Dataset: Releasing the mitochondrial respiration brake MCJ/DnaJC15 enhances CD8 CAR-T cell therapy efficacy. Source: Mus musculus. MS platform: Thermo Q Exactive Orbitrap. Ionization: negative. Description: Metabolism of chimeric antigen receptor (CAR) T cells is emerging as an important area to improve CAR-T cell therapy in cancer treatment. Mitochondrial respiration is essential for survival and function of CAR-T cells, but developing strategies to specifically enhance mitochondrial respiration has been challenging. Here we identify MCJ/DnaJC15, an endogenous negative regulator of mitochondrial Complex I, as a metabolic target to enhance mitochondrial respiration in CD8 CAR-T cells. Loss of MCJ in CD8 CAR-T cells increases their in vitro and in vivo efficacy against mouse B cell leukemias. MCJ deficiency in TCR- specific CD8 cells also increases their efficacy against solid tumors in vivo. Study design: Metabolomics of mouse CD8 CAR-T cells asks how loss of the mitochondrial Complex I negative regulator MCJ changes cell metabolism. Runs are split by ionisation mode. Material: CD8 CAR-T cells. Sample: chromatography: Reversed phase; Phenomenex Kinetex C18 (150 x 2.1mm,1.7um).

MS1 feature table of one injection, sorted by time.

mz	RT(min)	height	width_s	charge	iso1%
329.270	2.22	1.0e5	2	-	-
491.869	2.22	9.9e4	2	-	-
391.289	2.22	4.2e5	16	-	-
417.268	2.22	2.9e5	15	-	-
407.283	2.22	2.0e5	11	-	-
495.300	2.22	1.6e5	5	-	-
486.898	2.22	1.5e5	1	-	-
373.278	2.22	1.2e5	8	-	-
335.223	2.22	1.1e5	3	-	-
219.139	2.22	1.1e5	3	-	-
493.867	2.22	9.3e4	2	-	-
474.879	2.23	5.4e5	2	-	-
318.905	2.23	3.6e5	2	-	-
521.387	2.23	3.2e5	3	-	-
404.292	2.23	2.0e5	3	-	-
490.892	2.23	2.0e5	2	-	-
93.824	2.23	1.9e5	8	-	-
880.511	2.23	1.9e5	5	-	-
359.244	2.23	1.8e5	3	-	-
478.873	2.23	1.6e5	2	-	-
346.260	2.23	1.2e5	2	-	-
347.262	2.23	9.7e4	7	-	-
287.165	2.23	8.8e4	2	-	-
426.877	2.23	4.9e5	2	-	-
316.908	2.23	3.3e5	2	-	-
357.247	2.23	2.7e5	15	-	-
404.328	2.23	2.2e5	14	-	-
343.249	2.23	1.6e5	3	-	-
612.404	2.23	1.4e5	3	-	-
621.459	2.23	1.2e5	3	-	-
466.848	2.23	1.1e5	2	-	-
181.160	2.23	1.1e5	1	-	-
143.108	2.23	1.1e5	4	-	-
332.244	2.23	1.0e5	2	-	-
405.286	2.23	9.5e4	5	-	-
197.118	2.23	8.0e4	4	-	-
580.495	2.23	7.2e4	3	-	-
387.275	2.23	7.0e4	2	-	-
97.328	2.24	2.5e5	2	-	-
810.493	2.24	1.2e5	4	-	-
840.576	2.24	1.0e5	3	-	-
145.051	2.24	1.0e5	2	-	-
470.261	2.24	5.9e5	11	1	27
311.223	2.24	4.9e5	7	-	-
413.166	2.24	2.8e5	11	-	-
208.098	2.24	2.6e5	2	-	-
597.368	2.24	2.4e5	10	-	-
509.261	2.24	2.1e5	14	-	-
617.482	2.24	2.1e5	2	-	-
314.078	2.24	2.1e5	2	-	-
611.384	2.24	2.0e5	3	-	-
421.299	2.24	1.5e5	8	-	-
373.260	2.24	1.5e5	9	-	-
862.501	2.24	1.5e5	13	-	-
724.528	2.24	1.4e5	5	-	-
223.098	2.24	1.2e5	15	-	-
601.451	2.24	1.1e5	2	-	-
359.262	2.24	1.0e5	4	-	-
65.386	2.24	9.4e4	2	-	-
303.181	2.24	5.5e5	3	-	-
407.265	2.24	4.6e5	19	-	-
731.569	2.24	4.1e5	3	1	54
65.275	2.24	3.5e5	3	-	-
579.358	2.24	3.5e5	11	-	-
722.513	2.24	3.5e5	5	1	46
412.171	2.24	3.4e5	8	-	-
426.188	2.24	3.1e5	16	-	-
611.402	2.24	3.0e5	4	-	-
515.359	2.24	2.7e5	2	-	-
183.139	2.24	2.5e5	3	-	-
293.140	2.24	2.5e5	3	-	-
614.358	2.24	2.5e5	12	-	-
325.164	2.24	2.3e5	3	-	-
91.022	2.24	2.3e5	3	-	-
405.304	2.24	2.3e5	15	-	-
297.047	2.24	2.2e5	2	-	-
93.824	2.24	2.1e5	7	-	-
378.301	2.24	1.8e5	7	-	-
227.202	2.24	1.7e5	12	-	-
113.024	2.24	1.6e5	3	-	-
258.216	2.24	1.4e5	2	-	-
353.163	2.24	1.3e5	2	-	-
726.544	2.24	1.3e5	18	-	-
231.139	2.24	1.2e5	6	-	-
141.019	2.24	1.2e5	2	-	-
854.519	2.24	1.0e5	5	-	-
590.471	2.24	9.6e4	3	-	-
297.134	2.24	8.9e4	7	-	-
87.801	2.24	8.3e4	6	-	-
345.283	2.24	8.3e4	2	-	-
615.502	2.24	8.1e4	2	-	-
419.151	2.25	6.2e5	21	1	22
449.255	2.25	5.4e5	2	1	20
834.529	2.25	5.0e5	11	-	-
343.267	2.25	2.6e5	17	-	-
270.216	2.25	2.2e5	3	-	-
631.516	2.25	2.0e5	3	-	-
794.498	2.25	1.9e5	12	-	-
819.595	2.25	1.8e5	2	-	-
641.357	2.25	1.3e5	2	-	-
429.213	2.25	1.3e5	4	-	-
392.292	2.25	1.2e5	9	-	-
525.310	2.25	9.8e4	7	-	-
597.022	2.25	9.5e4	2	-	-
419.283	2.25	2.2e5	3	-	-
698.513	2.25	1.6e5	9	-	-
466.310	2.25	1.5e5	4	-	-
368.219	2.25	1.5e5	14	-	-
279.197	2.25	1.3e5	2	-	-
497.261	2.25	1.1e5	2	-	-
267.160	2.25	8.7e4	2	-	-
665.449	2.26	2.1e5	3	-	-
339.179	2.26	1.6e5	2	-	-
821.517	2.26	1.3e5	12	-	-
455.268	2.26	1.2e5	5	-	-
417.172	2.26	1.2e5	7	-	-
749.533	2.26	8.8e4	3	-	-
80.917	2.26	4.5e5	80	-	-
623.347	2.26	2.6e5	3	-	-
438.253	2.26	1.6e5	8	-	-
271.170	2.26	9.7e4	4	-	-
151.040	2.26	8.2e4	6	-	-
325.239	2.27	2.3e5	3	-	-
125.024	2.27	2.2e5	29	-	-
327.181	2.27	8.8e4	5	-	-
157.051	2.27	8.5e4	1	-	-
105.960	2.27	8.0e4	2	-	-
452.294	2.27	1.3e5	10	-	-
308.198	2.27	1.1e5	14	-	-
97.328	2.28	2.6e5	1	-	-
239.165	2.28	2.0e5	4	-	-
97.030	2.28	1.6e5	23	-	-
178.067	2.28	1.3e5	1	-	-
181.051	2.28	1.2e5	10	-	-
375.310	2.28	3.3e5	6	-	-
412.172	2.28	2.3e5	5	-	-
820.514	2.28	2.2e5	18	-	-
612.404	2.28	9.8e4	7	-	-
795.501	2.28	8.7e4	5	-	-
838.524	2.28	7.6e4	10	-	-
835.533	2.29	3.5e5	9	-	-
375.278	2.29	3.4e5	3	-	-
645.532	2.29	1.6e5	2	-	-
161.046	2.29	1.0e5	2	-	-
615.360	2.29	8.5e4	5	-	-
139.040	2.29	8.3e4	4	-	-
775.549	2.29	8.0e4	4	-	-
66.010	2.29	7.7e4	5	-	-
547.422	2.29	7.0e4	2	-	-
155.071	2.29	6.8e4	4	-	-
109.030	2.29	6.0e4	2	-	-
343.249	2.29	2.2e5	3	-	-
559.385	2.29	2.1e5	2	1	31
748.526	2.29	1.7e5	8	-	-
137.024	2.29	1.2e5	13	-	-
383.208	2.29	1.1e5	2	-	-
227.015	2.29	6.9e4	2	-	-
577.433	2.29	9.2e4	2	-	-
222.125	2.29	5.9e4	2	-	-
305.176	2.30	4.3e5	4	1	26
160.936	2.30	1.4e5	4	-	-
307.205	2.30	1.2e5	6	-	-
545.406	2.30	1.1e5	7	-	-
551.363	2.30	7.5e4	2	-	-
687.578	2.30	7.3e4	8	-	-
97.328	2.30	2.5e5	2	-	-
750.544	2.30	2.3e5	9	-	-
283.228	2.30	2.2e5	4	-	-
383.280	2.30	1.9e5	3	-	-
159.066	2.30	1.7e5	12	-	-
339.254	2.30	1.6e5	6	-	-
463.270	2.30	1.6e5	4	-	-
141.019	2.30	1.2e5	9	-	-
707.492	2.30	1.0e5	2	-	-
155.035	2.30	9.6e4	3	-	-
213.015	2.30	8.8e4	6	-	-
86.000	2.30	8.7e4	2	-	-
227.129	2.30	8.1e4	4	-	-
227.165	2.30	7.3e4	3	-	-
343.177	2.30	6.8e4	2	-	-
773.532	2.30	6.8e4	2	-	-
73.030	2.30	6.3e4	4	-	-
357.228	2.31	2.4e5	3	-	-
377.197	2.31	1.3e5	3	-	-
369.301	2.31	1.0e5	2	-	-
791.506	2.31	8.1e4	1	-	-
249.153	2.31	8.1e4	2	-	-
367.253	2.31	6.7e4	2	-	-
295.228	2.31	1.7e5	4	-	-
759.544	2.31	1.7e5	3	-	-
349.215	2.31	1.4e5	3	-	-
207.106	2.31	1.3e5	6	-	-
173.118	2.31	8.8e4	7	-	-
405.286	2.31	8.7e4	4	-	-
465.226	2.32	1.9e5	3	-	-
345.168	2.32	1.5e5	9	-	-
221.155	2.32	1.2e5	2	-	-
319.228	2.32	6.3e5	2	1	32
199.007	2.32	1.7e5	4	-	-
451.247	2.32	1.5e5	4	-	-
413.231	2.32	8.4e4	3	-	-
181.087	2.32	6.6e4	2	-	-
367.269	2.33	1.5e5	10	-	-
185.082	2.33	1.4e5	8	-	-
305.216	2.33	1.4e5	9	-	-
596.334	2.33	1.3e5	1	-	-
236.971	2.33	1.2e5	6	-	-
468.281	2.33	1.2e5	6	-	-
110.976	2.33	9.0e4	1	-	-
138.020	2.33	8.8e4	5	-	-
492.245	2.33	8.7e4	2	-	-
399.275	2.33	6.8e4	2	-	-
197.155	2.33	5.0e5	3	-	-
397.254	2.33	3.9e5	19	-	-
326.188	2.33	3.7e5	16	-	-
587.339	2.33	3.4e5	25	1	45
445.239	2.33	3.2e5	16	-	-
599.508	2.33	3.1e5	2	1	38
418.344	2.33	2.9e5	32	-	-
527.450	2.33	2.8e5	4	-	-
97.328	2.33	2.7e5	4	-	-
475.292	2.33	2.7e5	2	-	-
450.297	2.33	2.6e5	3	-	-
747.518	2.33	2.5e5	6	-	-
461.276	2.33	2.1e5	2	-	-
742.539	2.33	1.8e5	7	-	-
72.017	2.33	1.7e5	2	-	-
299.150	2.33	1.4e5	5	-	-
225.222	2.33	1.3e5	6	-	-
575.417	2.33	1.3e5	4	-	-
525.201	2.33	1.3e5	8	-	-
515.235	2.33	1.3e5	3	-	-
424.274	2.33	1.2e5	4	-	-
700.528	2.33	1.2e5	9	-	-
735.454	2.33	1.2e5	2	-	-
137.941	2.33	1.2e5	10	-	-
830.519	2.33	1.2e5	6	-	-
885.549	2.33	1.1e5	8	-	-
292.203	2.33	1.1e5	12	-	-
487.419	2.33	1.1e5	2	-	-
389.340	2.33	1.1e5	11	-	-
201.077	2.33	1.0e5	30	-	-
183.066	2.33	9.8e4	6	-	-
601.524	2.33	9.5e4	12	-	-
547.422	2.33	8.6e4	3	-	-
558.333	2.33	8.3e4	2	-	-
408.268	2.33	6.4e4	2	-	-
215.165	2.33	5.6e4	1	-	-
234.976	2.33	2.6e5	7	-	-
248.582	2.33	2.4e5	2	-	-
340.203	2.33	2.3e5	29	-	-
100.946	2.33	2.0e5	20	-	-
411.234	2.33	1.8e5	2	-	-
241.072	2.33	1.6e5	6	-	-
129.019	2.33	1.5e5	18	-	-
378.302	2.33	1.2e5	4	-	-
243.124	2.33	1.1e5	14	-	-
369.267	2.33	9.1e4	3	-	-
303.160	2.33	8.9e4	2	-	-
167.071	2.33	8.5e4	5	-	-
814.524	2.33	8.1e4	3	-	-
253.217	2.33	7.3e4	3	-	-
145.087	2.33	6.8e4	3	-	-
598.370	2.33	6.7e4	2	-	-
143.035	2.33	6.6e4	5	-	-
503.359	2.34	1.3e5	3	-	-
240.077	2.34	9.8e4	14	-	-
257.103	2.34	9.2e4	29	-	-
283.068	2.34	8.2e4	2	-	-
273.134	2.34	7.9e4	5	-	-
325.257	2.34	7.4e4	3	-	-
291.200	2.34	4.4e5	69	-	-
441.263	2.34	3.6e5	24	-	-
533.352	2.34	3.0e5	14	1	45
284.268	2.34	2.9e5	24	-	-
444.245	2.34	1.9e5	8	-	-
348.203	2.34	1.8e5	3	-	-
309.174	2.34	1.5e5	7	-	-
371.280	2.34	1.3e5	4	-	-
397.296	2.34	9.3e4	3	-	-
513.355	2.34	8.7e4	4	-	-
653.459	2.34	8.5e4	4	-	-
233.155	2.35	5.0e5	3	1	17
129.056	2.35	2.6e5	13	-	-
344.175	2.35	2.5e5	10	-	-
355.286	2.35	1.9e5	2	-	-
485.349	2.35	9.0e4	2	-	-
585.492	2.35	8.0e4	2	-	-
187.134	2.35	7.5e4	2	-	-
353.270	2.35	7.0e4	2	-	-
126.965	2.35	5.6e5	57	-	-
907.531	2.35	1.0e5	2	-	-
239.129	2.35	9.6e4	10	-	-
161.046	2.35	9.2e4	21	-	-
155.002	2.35	8.9e4	24	-	-
259.119	2.35	7.4e4	4	-	-
166.994	2.36	3.7e5	35	-	-
427.182	2.36	1.9e5	13	-	-
447.296	2.36	1.6e5	3	-	-
117.056	2.36	1.3e5	10	-	-
103.004	2.36	9.7e4	6	-	-
628.542	2.36	9.7e4	2	-	-
347.262	2.36	9.2e4	4	-	-
267.144	2.36	6.9e4	3	-	-
389.296	2.36	5.7e5	9	-	-
491.359	2.36	3.1e5	4	1	34
401.141	2.36	3.0e5	13	-	-
461.312	2.36	2.1e5	3	-	-
389.288	2.36	2.0e5	3	-	-
437.268	2.36	1.8e5	2	-	-
379.244	2.36	1.6e5	18	-	-
603.448	2.36	1.1e5	3	-	-
446.242	2.36	1.1e5	5	-	-
751.547	2.36	1.0e5	4	-	-
491.191	2.36	1.0e5	8	-	-
73.030	2.36	8.9e4	2	-	-
442.266	2.36	8.8e4	6	-	-
451.325	2.36	8.5e4	5	-	-
241.145	2.36	7.4e4	3	-	-
207.012	2.36	6.0e4	3	-	-
83.025	2.37	1.8e5	2	-	-
627.539	2.37	1.9e5	3	-	-
412.174	2.37	1.5e5	2	-	-
659.547	2.37	8.0e4	2	-	-
590.267	2.37	7.4e4	5	-	-
347.223	2.37	6.5e4	2	-	-
166.040	2.38	1.5e5	2	-	-
403.138	2.38	1.2e5	12	-	-
513.365	2.38	1.0e5	5	-	-
371.244	2.38	3.6e5	2	1	22
701.540	2.38	3.5e5	2	1	54
375.309	2.38	2.2e5	3	-	-
561.438	2.38	2.0e5	11	-	-
423.074	2.38	1.6e5	2	-	-
84.951	2.38	1.5e5	38	-	-
677.449	2.38	1.3e5	4	-	-
845.636	2.38	1.2e5	2	-	-
445.372	2.38	8.9e4	2	-	-
281.139	2.38	8.2e4	3	-	-
75.009	2.38	6.8e4	3	-	-
381.260	2.38	1.6e5	11	-	-
589.336	2.38	1.6e5	8	-	-
407.221	2.38	1.4e5	2	-	-
321.244	2.38	1.4e5	3	-	-
367.271	2.38	1.2e5	4	-	-
285.207	2.38	1.1e5	7	-	-
223.098	2.38	8.4e4	8	-	-
615.360	2.38	7.6e4	4	-	-
431.320	2.38	6.7e4	4	-	-
137.892	2.38	6.5e4	2	-	-
758.579	2.38	5.8e4	2	-	-
618.485	2.39	1.1e5	6	-	-
678.451	2.39	9.2e4	2	-	-
551.363	2.39	8.5e4	2	-	-
115.076	2.39	8.1e4	6	-	-
341.181	2.39	7.6e4	2	-	-
283.068	2.39	7.4e4	2	-	-
411.312	2.39	6.4e4	2	-	-
227.093	2.39	5.9e4	4	-	-
390.293	2.39	5.2e4	2	-	-
149.010	2.40	1.2e5	5	-	-
307.205	2.40	8.6e4	4	-	-
757.657	2.40	8.0e4	2	-	-
343.285	2.40	7.4e4	2	-	-
612.385	2.40	7.0e4	2	-	-
501.398	2.40	6.7e4	2	-	-
98.025	2.40	6.2e4	4	-	-
293.180	2.40	2.9e5	36	-	-
360.239	2.40	2.3e5	4	-	-
285.244	2.40	1.9e5	7	-	-
103.040	2.40	1.7e5	22	-	-
563.248	2.40	1.6e5	9	-	-
396.216	2.40	1.2e5	2	-	-
721.508	2.40	1.1e5	4	-	-
211.134	2.40	7.9e4	2	-	-
734.534	2.40	6.4e4	2	-	-
305.176	2.41	4.7e5	4	1	22
82.954	2.41	4.4e5	55	-	-
116.926	2.41	3.2e5	7	-	-
126.905	2.41	2.0e5	1	-	-
443.260	2.41	1.6e5	5	-	-
255.088	2.41	1.5e5	3	-	-
66.010	2.41	9.3e4	5	-	-
486.274	2.41	8.2e4	3	-	-
461.349	2.41	7.5e4	4	-	-
471.264	2.41	5.5e4	2	-	-
427.190	2.41	8.3e4	4	-	-
375.310	2.42	1.8e5	4	-	-
227.129	2.42	9.8e4	12	-	-
541.466	2.42	8.3e4	5	-	-
160.937	2.42	7.7e4	4	-	-
830.592	2.42	5.9e4	4	-	-
392.284	2.42	1.5e5	17	-	-
538.377	2.42	9.8e4	6	-	-
173.082	2.42	9.8e4	12	-	-
421.262	2.42	5.8e4	2	-	-
91.022	2.42	2.6e5	5	-	-
342.173	2.42	2.5e5	14	-	-
205.160	2.42	2.1e5	2	-	-
539.326	2.42	1.3e5	12	-	-
